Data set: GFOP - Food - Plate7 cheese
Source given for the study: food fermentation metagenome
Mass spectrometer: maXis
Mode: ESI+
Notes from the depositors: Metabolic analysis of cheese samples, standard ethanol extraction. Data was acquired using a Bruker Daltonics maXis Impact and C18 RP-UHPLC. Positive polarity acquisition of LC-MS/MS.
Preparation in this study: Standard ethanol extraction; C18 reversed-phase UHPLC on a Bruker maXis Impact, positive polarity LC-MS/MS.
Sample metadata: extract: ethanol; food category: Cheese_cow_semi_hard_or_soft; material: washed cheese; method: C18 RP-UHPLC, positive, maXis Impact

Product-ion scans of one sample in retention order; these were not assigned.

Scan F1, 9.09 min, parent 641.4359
MZ,Height
641.435,100.00
171.011,4.32

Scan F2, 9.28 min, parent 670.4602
MZ,Height
670.456,100.00
668.416,3.73
667.408,9.33
622.027,8.29

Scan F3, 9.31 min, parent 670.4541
MZ,Height
670.458,100.00
668.403,2.18
667.410,1.83
622.031,1.81
186.124,1.71

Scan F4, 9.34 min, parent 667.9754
MZ,Height
622.031,100.00

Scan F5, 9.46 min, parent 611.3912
MZ,Height
611.389,100.00
588.889,9.16
588.388,10.62

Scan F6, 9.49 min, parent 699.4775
MZ,Height
699.478,100.00
184.073,7.66

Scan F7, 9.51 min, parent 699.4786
MZ,Height
699.477,100.00
563.373,1.62
184.071,3.34

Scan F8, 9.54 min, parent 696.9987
MZ,Height
695.459,100.00
693.466,87.01
447.293,77.00
117.094,79.00

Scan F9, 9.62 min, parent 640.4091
MZ,Height
640.412,100.00
617.914,4.89
617.401,9.72

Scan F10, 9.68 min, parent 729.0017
MZ,Height
729.002,100.00
117.091,3.61

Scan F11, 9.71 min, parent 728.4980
MZ,Height
728.498,100.00
184.074,2.01
117.090,2.05

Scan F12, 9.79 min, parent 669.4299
MZ,Height
669.429,100.00
667.410,11.11
647.447,3.78
646.928,8.53
646.426,10.19
622.028,7.98
311.296,4.47
283.262,4.24
87.045,4.71

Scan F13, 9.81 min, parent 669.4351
MZ,Height
669.433,100.00
667.404,12.48
646.934,5.93
646.422,7.92

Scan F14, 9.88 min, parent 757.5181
MZ,Height
757.522,100.00
755.460,5.01
389.253,2.92
184.073,11.44
117.090,2.34

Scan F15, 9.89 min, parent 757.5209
MZ,Height
757.520,100.00
755.456,4.51
505.336,1.74
447.294,1.45
233.173,1.29
186.122,1.65
184.074,5.14
175.135,1.66
117.091,2.89
81.033,1.20

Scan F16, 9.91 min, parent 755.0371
MZ,Height
505.333,72.35
447.296,58.87
389.256,53.91
184.072,95.78
175.136,100.00
157.104,75.88
117.091,68.82

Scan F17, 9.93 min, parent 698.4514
MZ,Height
698.454,100.00
675.946,6.52
675.443,5.74

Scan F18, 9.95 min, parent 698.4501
MZ,Height
698.451,100.00
675.947,4.09
675.444,5.89

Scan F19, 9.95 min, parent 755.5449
MZ,Height
621.424,42.65
447.293,51.46
389.258,58.84
184.070,100.00
117.089,66.16

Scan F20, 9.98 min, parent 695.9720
MZ,Height
675.956,75.24
675.454,100.00
475.282,44.73

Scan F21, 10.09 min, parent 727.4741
MZ,Height
727.474,100.00
707.454,2.64
704.973,5.52
704.471,4.39

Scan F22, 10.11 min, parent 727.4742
MZ,Height
727.473,100.00
705.959,1.57
705.462,1.66
704.967,3.88
704.471,7.45
184.079,2.71

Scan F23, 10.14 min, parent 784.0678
MZ,Height
781.206,15.32
679.463,15.49
564.384,18.55
563.373,24.87
505.338,34.42
447.298,22.71
389.254,17.11
184.074,100.00
157.104,15.49

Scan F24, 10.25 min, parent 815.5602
MZ,Height
815.562,84.52
185.077,5.42
184.074,100.00

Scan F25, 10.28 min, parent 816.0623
MZ,Height
816.064,100.00
814.550,5.93
185.077,3.68
184.074,57.10

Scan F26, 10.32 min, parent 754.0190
MZ,Height
734.483,64.94
734.002,76.12
733.497,100.00
633.506,73.88
200.122,86.57

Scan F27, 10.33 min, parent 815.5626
MZ,Height
815.561,100.00
738.503,1.15
737.500,1.37
679.461,1.57
621.426,1.33
447.292,1.15
389.248,1.27
186.123,1.46
185.075,1.62
184.074,25.83

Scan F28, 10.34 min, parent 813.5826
MZ,Height
563.371,4.61
447.292,6.84
185.075,4.36
184.073,100.00
175.133,5.33
117.090,5.12

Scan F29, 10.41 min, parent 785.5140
MZ,Height
785.513,100.00
763.500,2.06
762.510,5.19
649.410,2.00
533.335,1.72
475.290,2.43
200.117,1.97
184.074,7.62
87.045,1.63

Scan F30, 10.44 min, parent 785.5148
MZ,Height
785.515,100.00
765.495,2.21
763.504,1.25
763.017,2.22
762.511,2.93
707.463,0.91
650.430,0.97
591.379,1.12
533.338,1.26
476.296,0.98
475.291,2.49
417.243,1.73
200.125,1.31
184.074,4.86
157.123,0.89
99.080,1.04
87.046,1.42

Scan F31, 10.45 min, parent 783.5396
MZ,Height
763.010,53.76
762.516,44.26
707.458,29.59
649.421,29.88
591.381,24.13
533.336,30.74
475.293,32.18
417.252,32.76
200.121,34.20
184.074,100.00
157.122,37.06
87.045,37.65

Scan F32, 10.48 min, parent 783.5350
MZ,Height
763.020,40.36
762.508,50.00
649.416,53.96
475.287,36.40
417.251,52.64
203.127,36.84
184.075,100.00

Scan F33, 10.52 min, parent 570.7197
MZ,Height
570.716,100.00
563.399,4.64
284.815,3.92
233.166,4.07

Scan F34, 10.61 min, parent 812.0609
MZ,Height
792.032,22.69
791.522,15.25
765.510,24.29
707.460,34.94
649.411,22.34
591.365,23.94
533.326,20.39
475.288,29.96
417.245,25.37
200.120,39.01
184.074,100.00
87.045,33.86

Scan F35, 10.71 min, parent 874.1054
MZ,Height
874.106,100.00
872.593,7.37
853.611,0.85
795.542,0.97
738.507,1.81
737.511,1.98
679.459,1.43
621.428,2.06
563.382,2.61
505.334,1.96
447.290,2.34
389.252,1.86
331.219,1.11
215.145,1.03
184.072,1.15
175.137,0.87
117.092,1.09

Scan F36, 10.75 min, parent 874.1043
MZ,Height
874.105,100.00
872.602,5.82
872.456,0.75
854.588,0.83
845.064,0.83
843.558,0.77
795.541,1.59
737.507,2.90
679.468,1.38
621.422,1.05
563.378,1.25
505.334,2.63
448.290,0.68
447.302,2.53
389.257,1.69
273.187,0.94
186.124,2.39
175.133,0.98
157.103,0.85
117.089,1.10

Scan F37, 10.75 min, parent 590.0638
MZ,Height
590.065,100.00
588.560,3.88
587.548,4.72
310.307,2.26

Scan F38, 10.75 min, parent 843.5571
MZ,Height
843.556,100.00
841.576,1.10
841.095,2.00
823.537,1.37
821.055,2.64
820.555,1.67
765.496,3.47
708.467,1.14
707.463,1.36
650.422,1.04
649.421,2.24
591.368,2.13
533.333,2.67
475.284,2.95
417.238,1.42
203.128,1.57
200.122,1.28
184.074,1.79
99.079,1.46
87.045,1.51
81.032,1.08

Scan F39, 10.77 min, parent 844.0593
MZ,Height
844.058,100.00
824.557,0.95
823.548,0.98
821.578,0.95
821.050,2.72
820.556,2.31
766.502,1.65
765.504,1.83
707.453,2.67
649.412,2.26
592.373,2.13
591.377,1.33
533.329,2.10
475.289,2.36
418.249,1.13
417.248,2.19
359.211,1.03
157.124,1.32
87.044,1.33

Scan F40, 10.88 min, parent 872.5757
MZ,Height
872.578,100.00
649.425,3.91
591.356,3.00
233.180,2.56
200.120,3.85

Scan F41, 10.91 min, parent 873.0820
MZ,Height
873.080,100.00
871.101,1.14
870.601,1.66
870.107,2.48
850.588,1.31
850.066,1.66
849.588,1.10
823.549,1.33
765.497,1.89
708.468,1.05
707.459,2.64
649.414,3.12
591.374,2.64
534.333,1.12
533.329,4.02
475.288,3.09
417.241,1.56
287.190,1.06
157.125,1.41
99.081,1.31
87.046,2.25

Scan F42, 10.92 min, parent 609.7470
MZ,Height
609.748,100.00
607.532,2.82
447.294,3.58
310.306,4.51
236.237,8.40

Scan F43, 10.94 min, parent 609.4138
MZ,Height
609.412,100.00
606.512,1.83
505.347,2.01
447.286,2.04
389.249,2.04
282.276,2.42
236.236,5.41

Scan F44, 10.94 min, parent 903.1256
MZ,Height
903.127,100.00
901.605,6.60
900.139,1.04
872.582,1.82
853.576,1.52
796.544,1.30
795.557,0.99
737.506,2.45
633.494,1.54
621.428,1.70
563.380,1.65
506.335,1.14
505.341,2.35
447.291,1.64
389.250,1.02
186.123,2.42
99.082,0.97

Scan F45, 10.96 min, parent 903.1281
MZ,Height
903.127,100.00
901.611,5.75
873.090,1.14
872.593,1.17
737.498,1.75
680.473,1.38
679.459,0.93
621.415,2.42
563.376,1.38
505.340,1.66
447.296,2.44
389.254,2.54
117.090,1.40
99.079,0.83

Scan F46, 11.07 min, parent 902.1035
MZ,Height
902.101,100.00
899.608,2.90
899.109,1.63
765.499,2.56
707.431,1.42
649.418,2.10
591.369,3.36
476.290,1.19
417.245,3.17
117.090,1.85
87.047,1.56

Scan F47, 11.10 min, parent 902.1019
MZ,Height
902.100,100.00
899.620,1.53
879.110,2.10
878.595,1.56
824.532,1.37
823.535,1.36
765.505,1.69
708.453,0.92
707.458,2.65
650.419,1.16
649.415,2.64
592.374,1.38
591.371,1.54
533.329,1.18
531.315,0.96
475.290,2.35
417.254,1.75
359.200,1.37
261.169,0.84
200.122,1.61
157.118,0.79
87.046,2.20

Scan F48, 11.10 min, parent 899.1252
MZ,Height
899.123,76.46
881.587,23.23
879.087,26.64
878.601,21.81
823.542,48.17
766.495,23.23
765.508,24.93
708.451,28.61
707.456,39.65
649.415,100.00
591.375,72.22
534.335,24.93
533.331,79.88
475.284,48.17
417.245,36.55
341.187,34.84
206.143,21.53
200.120,28.05
157.123,38.82
87.045,33.42

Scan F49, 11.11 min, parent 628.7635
MZ,Height
628.759,100.00
625.390,5.54
625.306,4.11
621.396,4.11
514.260,8.28

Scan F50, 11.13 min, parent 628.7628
MZ,Height
628.762,100.00
625.306,3.36
513.260,2.49
389.255,2.22

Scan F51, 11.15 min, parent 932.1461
MZ,Height
932.147,100.00
930.623,9.94
902.092,3.17
795.548,2.00
737.501,1.98
679.455,2.23
578.521,1.80
577.528,1.94
575.500,1.82
563.381,1.98
505.345,3.37
447.295,2.00
117.091,2.19

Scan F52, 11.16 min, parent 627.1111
MZ,Height
625.389,13.57
625.314,11.90
625.041,19.32
624.382,25.95
624.336,6.79
624.035,100.00
623.377,11.66
623.038,11.66
622.027,6.63
560.044,7.35
542.010,11.26
467.314,6.95
447.293,10.14
389.243,7.27
380.252,6.31
351.225,7.75

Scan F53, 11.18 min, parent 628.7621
MZ,Height
628.761,100.00
625.391,1.43
625.310,1.22
625.273,1.07
622.423,1.54
621.417,2.00
563.372,2.21
447.300,1.50
409.272,1.82
390.259,1.14
389.254,1.44
380.250,1.39

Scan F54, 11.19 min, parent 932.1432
MZ,Height
932.146,100.00
930.619,11.05
901.595,1.37
737.488,1.61
679.459,1.52
578.520,1.79
564.380,1.32
563.375,1.27
505.337,2.37
503.321,1.24
389.255,1.56
233.171,1.58
117.090,1.44

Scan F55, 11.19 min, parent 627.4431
MZ,Height
625.385,13.51
625.302,14.42
625.041,27.25
624.386,25.44
624.039,100.00
621.416,7.86
545.369,10.14
542.009,10.83
525.355,12.03
505.344,18.19
496.323,8.84
479.991,10.04
447.292,13.12
439.291,8.35
438.788,12.13
438.289,19.08
409.278,10.53
389.251,10.83
380.254,8.84
273.176,8.05
186.120,8.55
117.088,7.95

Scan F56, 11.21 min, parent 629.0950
MZ,Height
629.096,100.00
627.381,0.83
626.409,0.95
622.418,0.82
621.412,1.25
563.378,0.83
505.331,1.50
496.333,1.10
467.811,1.46
447.294,1.24
389.251,0.94
380.243,0.86
233.181,1.36
175.132,1.45
157.103,0.87

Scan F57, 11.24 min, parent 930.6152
MZ,Height
930.621,100.00
928.651,4.92
853.585,2.11
824.543,1.88
823.526,2.13
795.568,2.75
738.511,1.99
737.512,2.19
708.455,2.08
679.459,1.80
602.524,1.91
601.519,2.79
592.384,2.13
591.369,2.77
577.532,1.99
533.331,1.80
475.290,2.64
417.244,3.28
186.129,2.11
175.134,2.84
157.117,2.99
87.046,1.91

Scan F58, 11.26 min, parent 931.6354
MZ,Height
931.634,100.00
929.153,2.99
928.640,2.00
928.128,2.36
908.125,1.91
823.534,1.38
765.496,1.99
707.475,1.58
679.470,1.25
650.417,1.28
649.406,1.63
621.424,2.33
592.377,1.32
591.374,2.66
579.541,1.35
533.322,2.33
475.292,3.10
447.296,1.43
417.244,2.02
200.121,1.36
157.107,1.58
87.045,2.63

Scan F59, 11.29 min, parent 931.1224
MZ,Height
931.123,100.00
928.638,2.32
928.149,1.48
907.633,1.61
881.578,1.19
765.508,1.54
708.459,1.94
707.460,1.29
649.406,2.00
605.546,1.39
601.520,0.93
591.371,2.48
577.523,1.56
563.372,0.86
533.324,2.71
417.247,1.97
319.217,1.19
215.162,0.97
200.120,2.42
117.090,2.07
99.081,1.11
87.046,1.16

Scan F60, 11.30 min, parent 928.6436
MZ,Height
881.580,64.45
823.541,66.99
765.503,95.90
708.466,77.34
707.464,87.65
649.420,59.81
605.549,48.46
591.370,61.87
577.507,69.58
534.333,72.17
533.330,100.00
417.247,81.45
200.121,43.31
157.123,84.52
117.093,70.12
87.044,48.46

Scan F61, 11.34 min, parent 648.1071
MZ,Height
648.107,100.00
646.092,3.29

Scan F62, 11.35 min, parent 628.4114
MZ,Height
628.412,100.00
626.297,7.89
625.383,22.15
625.294,8.92
625.036,9.64

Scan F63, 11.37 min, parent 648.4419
MZ,Height
648.442,100.00
505.345,1.69
496.324,1.57
447.298,2.40
